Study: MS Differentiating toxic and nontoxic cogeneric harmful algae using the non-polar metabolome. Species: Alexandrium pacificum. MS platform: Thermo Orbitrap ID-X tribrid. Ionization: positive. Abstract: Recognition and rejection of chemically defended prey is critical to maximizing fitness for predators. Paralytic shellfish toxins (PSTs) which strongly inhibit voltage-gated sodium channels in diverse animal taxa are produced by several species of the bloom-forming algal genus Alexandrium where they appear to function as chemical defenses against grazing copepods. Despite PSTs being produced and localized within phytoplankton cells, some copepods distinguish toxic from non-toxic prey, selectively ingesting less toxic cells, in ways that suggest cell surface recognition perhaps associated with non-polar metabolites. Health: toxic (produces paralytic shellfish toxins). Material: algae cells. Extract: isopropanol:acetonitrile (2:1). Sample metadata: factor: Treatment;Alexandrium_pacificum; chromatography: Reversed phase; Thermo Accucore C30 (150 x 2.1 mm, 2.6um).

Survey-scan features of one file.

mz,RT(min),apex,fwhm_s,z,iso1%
643.527,6.53,6.8e5,5,-,-
642.603,6.53,6.5e5,4,1,37
856.702,6.53,5.4e5,4,1,68
730.598,6.53,4.9e5,3,-,-
647.558,6.53,4.6e5,3,-,-
793.617,6.53,4.3e5,3,-,-
688.609,6.53,3.8e5,5,1,43
769.574,6.54,9.2e5,3,1,58
667.527,6.54,6.0e5,3,-,-
908.755,6.54,5.3e5,4,1,67
934.770,6.54,4.8e5,10,1,62
924.720,6.54,4.3e5,7,1,71
662.572,6.55,2.9e6,4,1,51
895.621,6.55,2.1e6,4,1,63
918.698,6.55,1.4e6,3,1,62
876.672,6.55,1.2e6,12,1,72
1254.866,6.55,9.0e5,4,1,69
878.687,6.55,7.7e5,4,-,-
1233.863,6.55,6.0e5,4,1,62
903.691,6.55,5.6e5,12,-,-
881.627,6.55,5.5e5,3,1,64
950.744,6.55,5.5e5,9,-,-
792.614,6.55,4.7e5,4,-,-
1355.806,6.57,6.0e5,4,1,87
1372.832,6.57,4.4e5,4,1,70
826.713,6.57,1.9e6,4,1,55
1116.771,6.57,6.9e5,3,1,77
840.671,6.57,6.5e5,5,1,62
950.723,6.58,2.7e6,3,1,75
868.645,6.58,2.2e6,3,1,54
964.739,6.58,1.9e6,3,1,71
675.604,6.58,1.0e6,4,1,43
972.729,6.58,1.0e6,10,1,77
906.718,6.58,9.3e5,5,-,-
907.656,6.58,7.1e5,3,1,38
604.566,6.58,6.2e5,3,1,55
978.776,6.58,6.1e5,6,1,72
691.671,6.58,4.3e5,3,1,40
998.744,6.58,4.0e5,15,-,-
948.786,6.58,3.7e5,6,-,-
